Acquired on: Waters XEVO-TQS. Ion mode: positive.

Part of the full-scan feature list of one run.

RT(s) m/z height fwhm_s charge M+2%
76 167.987 5.2e7 51 - -
76 167.795 5.1e7 51 - -
76 167.923 5.1e7 51 - -
76 168.051 5.1e7 51 - -
76 168.115 4.9e7 51 - -
76 167.859 4.8e7 57 - -
76 167.731 4.8e7 54 - -
76 204.927 4.6e7 54 - -
76 204.863 4.5e7 51 - -
76 180.919 4.4e7 66 - -
76 181.047 4.2e7 70 - -
76 167.667 4.1e7 63 - -
76 205.119 4.1e7 54 - -
76 167.603 4.0e7 51 - -
76 205.183 4.0e7 54 - -
76 165.490 4.0e7 63 - -
76 181.175 4.0e7 70 - -
76 167.539 3.7e7 60 - -
76 204.735 3.7e7 60 - -
76 163.441 3.6e7 35 - -
76 204.671 3.5e7 57 - -
76 205.247 3.4e7 54 - -
76 182.071 3.3e7 66 - -
76 182.135 3.1e7 66 - -
76 204.607 3.0e7 57 - -
76 181.815 3.0e7 66 - -
76 206.975 2.9e7 51 - -
76 180.599 2.8e7 70 - -
76 166.770 2.7e7 51 - -
76 166.322 2.7e7 57 - -
76 182.199 2.7e7 66 - -
76 206.847 2.7e7 60 - -
76 167.474 2.6e7 51 - -
76 183.160 2.6e7 66 - -
76 167.090 2.6e7 54 - -
76 207.167 2.5e7 57 - -
76 166.898 2.5e7 54 - -
76 184.120 2.5e7 63 - -
76 166.834 2.5e7 54 - -
76 167.154 2.4e7 47 - -
76 183.224 2.4e7 70 - -
76 166.962 2.4e7 54 - -
76 184.184 2.4e7 63 - -
76 206.719 2.3e7 57 - -
76 182.263 2.3e7 66 - -
76 164.401 2.2e7 38 - -
76 206.783 2.1e7 63 - -
76 208.832 2.1e7 35 - -
76 209.024 2.0e7 51 - -
76 168.307 2.0e7 60 - -
76 209.152 1.9e7 51 - -
76 208.896 1.8e7 57 - -
76 185.208 1.7e7 63 - -
76 350.055 1.6e7 22 - -
76 347.943 1.6e7 22 - -
76 347.687 1.6e7 22 - -
76 349.799 1.5e7 22 - -
76 349.863 1.5e7 28 - -
76 348.071 1.5e7 22 - -
76 166.386 1.5e7 54 - -
76 349.991 1.5e7 22 - -
76 349.671 1.5e7 22 - -
76 182.327 1.5e7 66 - -
76 345.638 1.5e7 28 - -
76 347.751 1.5e7 22 - -
76 349.607 1.5e7 25 - -
76 348.007 1.5e7 22 - -
76 347.815 1.5e7 25 - -
76 345.958 1.5e7 28 - -
76 347.879 1.5e7 25 - -
76 347.559 1.4e7 25 - -
76 165.426 1.4e7 51 - -
76 349.927 1.4e7 22 - -
76 345.830 1.4e7 25 - -
76 166.450 1.3e7 28 - -
76 238.793 1.3e7 60 - -
76 345.702 1.3e7 25 - -
76 345.766 1.3e7 44 - -
76 346.150 1.3e7 19 - -
76 167.282 1.3e7 51 - -
76 239.177 1.2e7 63 - -
76 349.543 1.2e7 22 - -
76 239.049 1.2e7 82 - -
76 239.113 1.2e7 63 - -
76 164.658 1.2e7 60 - -
76 239.241 1.2e7 60 - -
76 350.119 1.2e7 32 - -
76 345.510 1.2e7 22 - -
76 347.495 1.2e7 35 - -
76 345.574 1.2e7 35 - -
76 205.375 1.1e7 51 - -
76 347.431 1.1e7 16 - -
76 162.225 1.1e7 73 - -
76 349.479 1.1e7 25 - -
76 238.857 1.1e7 63 - -
76 367.724 1.0e7 47 - -
76 161.649 1.0e7 73 - -
76 367.980 1.0e7 60 - -
76 122.018 9.9e6 60 - -
76 209.344 9.8e6 38 - -
76 105.116 9.7e6 60 - -
76 367.660 9.7e6 47 - -
76 238.665 9.6e6 63 - -
76 350.824 9.5e6 28 - -
76 367.532 9.5e6 38 - -
76 162.737 9.1e6 63 - -
76 239.305 8.9e6 70 - -
76 350.631 8.8e6 16 - -
76 215.170 8.8e6 73 - -
76 351.720 8.6e6 16 - -
76 348.199 8.5e6 22 - -
76 350.760 8.4e6 22 - -
76 345.446 8.4e6 13 - -
76 210.112 8.4e6 32 - -
76 154.862 8.3e6 66 - -
76 350.952 8.3e6 28 - -
76 251.917 8.3e6 41 - -
76 350.503 8.2e6 13 - -
76 240.778 8.1e6 25 - -
76 350.888 8.1e6 28 - -
76 209.792 8.1e6 38 - -
76 347.367 8.0e6 22 - -
76 206.463 8.0e6 60 - -
76 351.848 8.0e6 16 - -
76 104.796 7.9e6 51 - -
76 352.040 7.8e6 22 - -
76 222.532 7.8e6 35 - -
76 241.034 7.7e6 63 - -
76 155.054 7.7e6 66 - -
76 105.180 7.6e6 66 - -
76 369.708 7.6e6 16 - -
76 349.351 7.4e6 25 - -
79 204.991 4.2e7 54 - -
79 181.879 3.3e7 66 - -
79 183.032 3.3e7 63 - -
79 180.663 3.3e7 66 - -
79 182.007 3.1e7 66 - -
79 181.239 3.1e7 70 - -
79 181.943 3.1e7 66 - -
79 181.687 2.8e7 63 - -
79 183.928 2.4e7 60 - -
79 185.144 2.1e7 60 - -
79 183.736 2.0e7 66 - -
79 183.672 2.0e7 66 - -
79 184.888 2.0e7 63 - -
79 208.704 1.5e7 47 - -
79 164.914 1.3e7 63 - -
79 367.852 1.0e7 54 - -
79 121.890 1.0e7 66 - -
79 209.984 9.9e6 66 - -
79 207.488 9.4e6 38 - -
79 208.320 8.6e6 19 - -
79 122.275 8.2e6 60 - -
79 185.529 8.1e6 57 - -
79 183.416 7.8e6 60 - -
79 225.221 7.6e6 63 - -
79 348.775 7.6e6 16 - -
79 369.836 7.5e6 35 - -
79 367.468 7.4e6 28 - -
79 210.176 7.4e6 44 - -
79 351.016 7.4e6 16 - -
82 182.904 3.1e7 63 - -
82 183.800 2.3e7 63 - -
82 183.992 2.2e7 66 - -
82 184.312 1.1e7 63 - -
82 210.881 1.1e7 44 - -
82 142.058 1.1e7 63 - -
82 141.930 1.0e7 70 - -
82 181.431 8.6e6 70 - -
82 348.839 8.2e6 19 - -
82 212.033 7.4e6 28 - -
85 201.214 1.1e7 66 - -
85 200.765 1.1e7 66 - -
85 162.801 9.2e6 66 - -
85 251.981 7.8e6 22 - -
89 200.958 1.2e7 70 - -
89 367.916 1.1e7 60 - -
89 183.352 1.0e7 66 - -
92 199.037 2.5e7 70 - -
92 198.781 2.4e7 66 - -
92 199.229 2.3e7 66 - -
92 158.127 1.7e7 70 - -
92 158.255 1.2e7 70 - -
92 368.044 1.0e7 51 - -
92 123.811 9.1e6 47 - -
95 198.589 1.7e7 63 - -
95 200.829 1.1e7 70 - -
95 217.155 9.4e6 73 - -
95 214.914 9.4e6 73 - -
98 162.161 1.2e7 73 - -
101 214.722 8.5e6 38 - -
101 124.195 7.4e6 51 - -
104 360.042 1.4e7 32 - -
104 216.899 1.0e7 73 - -
104 179.318 1.0e7 79 - -
104 216.963 9.0e6 73 - -
104 240.970 8.7e6 66 - -
108 332.003 5.3e7 35 - -
108 333.155 1.8e7 38 - -
108 333.475 1.6e7 32 - -
108 360.234 1.3e7 35 - -
108 359.978 1.2e7 32 - -
108 214.850 1.0e7 76 - -
108 360.554 1.0e7 35 - -
108 217.091 9.7e6 73 - -
108 216.771 8.7e6 73 - -
108 359.850 7.9e6 35 - -
111 332.195 6.0e7 38 - -
111 332.259 6.0e7 38 - -
111 332.323 6.0e7 35 - -
111 332.067 5.9e7 35 - -
111 332.131 5.8e7 35 - -
111 332.451 5.5e7 35 - -
111 332.387 5.4e7 38 - -
111 331.939 5.3e7 32 - -
111 332.515 4.8e7 35 - -
111 331.875 4.5e7 35 - -
111 332.579 3.8e7 38 - -
111 332.643 2.8e7 35 - -
111 333.219 2.0e7 35 - -
111 333.283 1.8e7 38 - -
111 332.707 1.8e7 35 - -
111 333.091 1.7e7 38 - -
111 333.027 1.6e7 38 - -
111 333.411 1.6e7 38 - -
111 333.347 1.5e7 38 - -
111 332.899 1.5e7 38 - -
111 332.835 1.4e7 35 - -
111 304.220 1.4e7 38 - -
111 332.963 1.4e7 38 - -
111 303.900 1.3e7 32 - -
111 333.539 1.3e7 35 - -
111 360.362 1.3e7 35 - -
111 360.170 1.3e7 38 - -
111 360.490 1.3e7 32 - -
111 360.426 1.2e7 32 - -
111 304.476 1.2e7 28 - -
111 217.027 1.2e7 66 - -
111 178.742 1.1e7 136 - -
111 304.540 1.1e7 28 - -
111 303.836 1.1e7 35 - -
111 360.298 1.1e7 38 - -
111 360.618 1.0e7 28 - -
111 359.914 9.8e6 35 - -
111 247.180 8.4e6 22 - -
111 303.772 7.8e6 28 - -
114 331.811 3.4e7 35 - -
114 331.747 2.2e7 41 - -
114 304.092 1.4e7 28 - -
114 304.284 1.4e7 28 - -
114 304.412 1.4e7 28 - -
114 304.156 1.4e7 28 - -
114 332.771 1.3e7 38 - -
114 304.348 1.3e7 32 - -
114 303.964 1.3e7 32 - -
114 178.870 1.2e7 79 - -
114 304.028 1.2e7 35 - -
114 360.106 1.2e7 32 - -
114 214.978 9.2e6 73 - -
114 215.042 9.1e6 73 - -
114 331.683 9.0e6 38 - -
114 333.603 8.7e6 38 - -
114 216.707 8.3e6 73 - -
114 214.658 7.7e6 70 - -
114 304.604 7.7e6 22 - -
114 217.219 7.6e6 73 - -
117 179.190 1.2e7 82 - -
117 214.786 9.9e6 73 - -
117 216.835 8.9e6 73 - -
117 238.601 8.6e6 66 - -
120 178.806 1.3e7 95 - -
120 179.254 1.1e7 79 - -
120 216.642 7.4e6 38 - -
139 136.104 1.0e8 16 - -
139 135.911 9.3e7 16 - -
139 136.232 8.9e7 16 - -
139 136.040 8.9e7 16 - -
139 136.168 8.8e7 16 - -
139 135.847 8.7e7 16 - -
139 135.975 8.6e7 16 - -
139 135.783 8.2e7 16 - -
139 136.296 6.9e7 16 - -
139 135.719 6.5e7 16 - -
139 135.655 5.7e7 16 - -
139 136.360 5.4e7 16 - -
139 135.591 4.2e7 13 - -
139 136.424 3.0e7 13 - -
139 137.192 9.7e6 9 - -
139 135.527 9.6e6 9 - -
139 136.488 9.4e6 13 - -
139 137.128 8.5e6 13 - -
187 179.062 2.4e7 13 - -
187 178.934 2.3e7 9 - -
187 178.998 2.3e7 13 - -
187 179.126 2.2e7 16 - -
187 178.870 2.2e7 9 - -
187 179.254 2.0e7 13 - -
187 179.190 2.0e7 13 - -
187 178.742 1.9e7 9 - -
187 178.806 1.9e7 13 - -
187 178.678 1.5e7 13 - -
187 179.318 1.4e7 9 - -
187 178.614 1.3e7 16 - -
187 161.969 9.6e6 39 - -
187 162.033 9.4e6 19 - -
187 178.550 8.5e6 32 - -
187 179.382 8.2e6 19 - -
187 162.225 8.0e6 45 - -
187 162.097 7.9e6 16 - -
193 344.934 2.0e7 9 - -
193 344.614 1.4e7 20 - -
199 118.113 9.6e7 32 - -
199 118.177 9.0e7 42 - -
199 118.049 8.7e7 32 - -
199 117.985 8.7e7 41 - -
199 117.921 8.5e7 38 - -
199 118.241 8.4e7 61 - -
199 118.305 8.2e7 25 - -
199 117.857 6.9e7 61 - -
199 117.793 6.7e7 61 - -
199 118.369 6.0e7 28 - -
199 117.729 5.7e7 61 - -
199 117.665 4.3e7 58 - -
199 118.433 3.1e7 25 - -
199 117.601 2.4e7 25 - -
210 140.393 5.3e7 23 - -
210 141.097 1.2e7 20 - -
210 138.985 8.6e6 14 - -
210 138.857 7.9e6 30 - -
210 141.289 7.9e6 23 - -
210 144.042 7.6e6 20 - -
213 139.817 1.3e8 23 - -
213 139.881 1.3e8 23 - -
213 139.753 1.3e8 23 - -
213 139.945 1.3e8 23 - -
213 140.073 1.3e8 23 - -
213 140.009 1.3e8 23 - -
213 140.137 1.3e8 23 - -
213 139.689 1.3e8 23 - -
213 140.201 1.3e8 23 - -
213 139.625 1.3e8 23 - -
213 140.265 1.3e8 23 - -
213 139.561 1.2e8 23 - -
213 140.329 9.1e7 23 - -
213 181.111 8.2e7 17 - -
213 180.919 8.0e7 20 - -
213 180.855 7.8e7 17 - -
213 180.983 7.7e7 20 - -
213 181.047 7.6e7 20 - -
213 181.175 7.5e7 20 - -
213 180.791 7.3e7 20 - -
213 180.727 6.8e7 23 - -
213 181.239 6.8e7 23 - -
213 180.663 6.0e7 23 - -
213 139.497 5.6e7 17 - -
213 180.599 5.1e7 20 - -
213 181.303 4.9e7 20 - -
213 199.933 4.0e7 20 - -
213 199.997 4.0e7 20 - -
213 200.125 3.9e7 23 - -
213 200.189 3.9e7 23 - -
213 199.869 3.5e7 23 - -
213 199.741 3.4e7 23 - -
213 180.535 3.4e7 23 - -
213 199.677 3.2e7 20 - -
213 200.253 3.1e7 23 - -
213 338.853 3.1e7 17 - -
213 297.946 3.0e7 17 - -
213 297.882 3.0e7 17 - -
213 338.917 3.0e7 14 - -
213 297.818 3.0e7 17 - -
213 298.074 3.0e7 17 - -
213 297.690 2.9e7 17 - -
213 298.138 2.9e7 17 - -
213 297.754 2.9e7 17 - -
213 181.367 2.8e7 23 - -
213 298.010 2.8e7 17 - -
213 297.626 2.8e7 17 - -
213 338.789 2.7e7 17 - -
213 338.981 2.7e7 17 - -
213 339.045 2.6e7 17 - -
213 339.109 2.5e7 17 - -
213 338.661 2.5e7 17 - -
213 199.613 2.5e7 23 - -
213 157.743 2.4e7 20 - -
213 298.202 2.4e7 17 - -
213 338.725 2.4e7 17 - -
213 158.063 2.4e7 23 - -
213 256.975 2.4e7 17 - -
213 338.597 2.4e7 17 - -
213 157.807 2.4e7 23 - -
213 157.935 2.3e7 23 - -
213 157.999 2.3e7 23 - -
213 297.562 2.3e7 17 - -
213 338.533 2.2e7 17 - -
213 157.871 2.2e7 20 - -
213 256.847 2.2e7 17 - -
213 158.127 2.1e7 23 - -
213 339.173 2.1e7 17 - -
213 158.191 2.1e7 23 - -
